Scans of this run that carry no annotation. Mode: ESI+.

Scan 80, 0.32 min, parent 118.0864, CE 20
mass_to_charge = [118.081]
i = [999]

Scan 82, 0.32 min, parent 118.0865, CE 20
mass_to_charge = [113.855,118.088]
i = [999,930]

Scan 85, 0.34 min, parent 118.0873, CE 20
mass_to_charge = [101.480,102.500,105.804]
i = [951,856,999]

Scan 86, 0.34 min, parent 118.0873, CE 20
mass_to_charge = [118.085,118.092]
i = [999,806]

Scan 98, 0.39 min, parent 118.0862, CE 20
mass_to_charge = [115.846,118.087]
i = [999,863]

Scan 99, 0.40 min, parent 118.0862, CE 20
mass_to_charge = [118.086,118.093]
i = [999,757]

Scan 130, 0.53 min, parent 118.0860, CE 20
mass_to_charge = [103.952,118.090]
i = [999,935]

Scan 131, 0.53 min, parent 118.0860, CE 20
mass_to_charge = [118.083]
i = [999]

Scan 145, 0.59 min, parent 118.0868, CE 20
mass_to_charge = [107.529]
i = [999]

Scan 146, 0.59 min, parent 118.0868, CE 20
mass_to_charge = [118.088]
i = [999]

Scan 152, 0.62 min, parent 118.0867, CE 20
mass_to_charge = [118.094]
i = [999]

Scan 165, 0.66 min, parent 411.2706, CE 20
mass_to_charge = [100.085,156.894,275.899,281.164,339.195,411.274]
i = [29,25,24,120,119,999]

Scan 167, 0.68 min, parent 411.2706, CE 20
mass_to_charge = [184.084,229.112,279.154,281.179,304.192,321.196,332.953,380.191,411.269]
i = [17,19,32,57,28,18,17,22,999]

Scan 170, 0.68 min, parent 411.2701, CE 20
mass_to_charge = [145.103,173.112,189.121,227.112,283.183,295.116,353.094,411.275]
i = [39,21,37,50,25,25,21,999]

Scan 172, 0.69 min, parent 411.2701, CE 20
mass_to_charge = [123.080,244.791,245.132,249.903,282.172,332.814,338.224,411.274]
i = [19,30,26,22,27,23,20,999]

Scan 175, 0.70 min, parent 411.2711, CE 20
mass_to_charge = [112.087,123.078,154.081,183.095,261.926,263.102,281.209,321.204,323.194,371.972,406.724]
i = [999,780,343,421,468,328,531,687,328,749,484]

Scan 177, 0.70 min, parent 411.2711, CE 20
mass_to_charge = [123.077,231.161,333.274]
i = [999,217,195]

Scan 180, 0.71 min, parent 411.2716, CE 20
mass_to_charge = [114.026,137.102,230.922,303.188,307.193,322.886,335.182,411.274]
i = [25,40,44,77,24,23,50,999]

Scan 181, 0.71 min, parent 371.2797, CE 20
mass_to_charge = [105.071,109.106,113.095,113.103,119.079,125.091,131.090,132.088,133.099,133.108,134.106,141.995,145.113,147.121,160.126,163.105,166.129,174.108,178.121,181.155,187.152,191.799,243.207,252.893,253.181,261.218,274.933,353.206,353.264]
i = [169,641,149,405,648,169,175,918,198,659,297,135,189,155,122,155,270,999,155,135,560,135,432,196,223,547,182,155,142]

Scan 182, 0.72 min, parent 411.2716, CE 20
mass_to_charge = [139.070,222.169,264.159,339.135,411.274]
i = [27,50,30,26,999]

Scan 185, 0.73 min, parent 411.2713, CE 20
mass_to_charge = [107.064,159.024,281.174,400.804]
i = [666,999,766,999]

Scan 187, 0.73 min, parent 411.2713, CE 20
mass_to_charge = [266.146,280.893,281.178,317.213]
i = [645,677,645,999]

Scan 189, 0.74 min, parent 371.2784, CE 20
mass_to_charge = [109.096,111.082,113.096,118.994,121.095,131.084,135.083,136.121,145.096,147.120,153.130,159.120,161.136,176.155,228.744,233.224,271.057,279.235,325.222,354.269,354.318]
i = [91,189,178,73,232,193,120,87,94,65,73,91,233,87,549,87,185,91,80,999,65]

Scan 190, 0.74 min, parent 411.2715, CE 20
mass_to_charge = [106.093,111.123,236.866,250.865,411.273]
i = [43,22,26,37,999]

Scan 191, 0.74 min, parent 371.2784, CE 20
mass_to_charge = [101.062,119.090,122.114,123.080,123.111,123.122,124.094,125.024,131.078,137.142,148.122,153.087,161.127,168.989,173.133,237.162,277.927,313.247]
i = [533,888,888,999,488,466,511,555,710,599,533,843,422,422,511,422,488,555]

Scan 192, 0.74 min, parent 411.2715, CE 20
mass_to_charge = [100.115,123.081,135.120,144.000,197.128,310.825,393.260,395.276]
i = [557,859,465,488,557,418,627,999]

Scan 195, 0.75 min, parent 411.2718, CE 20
mass_to_charge = [155.025,184.930,245.870,287.198,306.805,321.211,339.217]
i = [264,206,245,578,754,872,999]

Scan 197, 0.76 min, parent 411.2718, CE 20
mass_to_charge = [107.050,157.005,220.999,327.266,329.191,411.271]
i = [52,41,21,53,22,999]

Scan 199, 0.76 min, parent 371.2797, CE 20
mass_to_charge = [100.112,109.105,113.095,113.128,119.090,120.088,130.073,133.097,139.112,147.116,149.089,149.100,149.138,155.105,159.109,160.123,173.130,180.154,182.120,182.170,195.140,197.137,233.114,244.140,261.223]
i = [363,363,672,418,327,436,327,327,363,418,654,545,999,400,490,890,381,509,418,363,490,327,327,436,726]

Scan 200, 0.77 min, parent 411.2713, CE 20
mass_to_charge = [107.086,263.059,273.154,282.141,338.211,371.065,411.272]
i = [49,46,33,27,42,27,999]

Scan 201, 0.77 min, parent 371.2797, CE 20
mass_to_charge = [109.099,113.096,114.099,132.090,133.093,135.069,136.119,147.117,149.024,150.131,153.125,159.112,253.145,279.225,280.228]
i = [999,951,361,566,361,289,397,541,253,325,277,433,241,722,229]

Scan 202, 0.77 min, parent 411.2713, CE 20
mass_to_charge = [198.938,268.959,283.112,411.266]
i = [28,47,41,999]

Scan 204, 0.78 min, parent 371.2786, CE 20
mass_to_charge = [101.056,101.067,105.074,108.091,109.069,109.104,110.102,111.075,113.090,119.089,121.100,121.995,126.088,129.065,132.990,147.111,165.132,179.148,185.821,189.100,194.896,210.980,221.765,229.885,243.202,355.089]
i = [171,341,366,187,195,171,536,406,203,203,162,211,171,179,317,634,179,162,203,244,203,284,203,219,999,203]

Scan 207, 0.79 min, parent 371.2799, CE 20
mass_to_charge = [102.066,109.065,113.096,119.087,123.082,125.095,134.841,135.120,137.025,150.018,164.086,174.109,198.099,201.054,209.125,209.158,239.044,324.984,364.313]
i = [408,489,714,612,734,469,489,367,530,387,673,387,449,367,999,550,958,877,408]

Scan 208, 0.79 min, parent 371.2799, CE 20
mass_to_charge = [109.074,110.969,113.090,113.099,123.077,127.083,131.095,135.123,145.103,173.148,177.169,183.133,211.888,221.143,251.840,261.240,267.001,281.104]
i = [999,118,147,118,106,353,153,165,206,106,223,159,129,153,141,206,129,264]

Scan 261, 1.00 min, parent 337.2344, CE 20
mass_to_charge = [107.968,109.097,111.086,121.105,137.131,167.071,177.132,180.974,236.831,237.838]
i = [486,621,486,594,621,999,675,594,621,837]

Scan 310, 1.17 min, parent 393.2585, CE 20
mass_to_charge = [183.140,235.866,254.871]
i = [999,418,906]

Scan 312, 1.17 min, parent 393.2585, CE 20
mass_to_charge = [213.867,223.845,393.255]
i = [276,161,999]

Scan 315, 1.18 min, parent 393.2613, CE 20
mass_to_charge = [104.053,134.058,181.098,201.132,209.130,228.202,277.147,288.283,393.258]
i = [119,128,97,110,106,88,124,115,999]

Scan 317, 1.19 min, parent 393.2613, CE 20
mass_to_charge = [117.080,168.928,178.888,393.256]
i = [418,262,163,999]

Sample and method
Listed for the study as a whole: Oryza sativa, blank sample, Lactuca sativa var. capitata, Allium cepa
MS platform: Waters Xevo G2 Q-Tof
This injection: organism: Hordeum vulgare; tissue: seed; cultivar: Rokujo oomugi
Project: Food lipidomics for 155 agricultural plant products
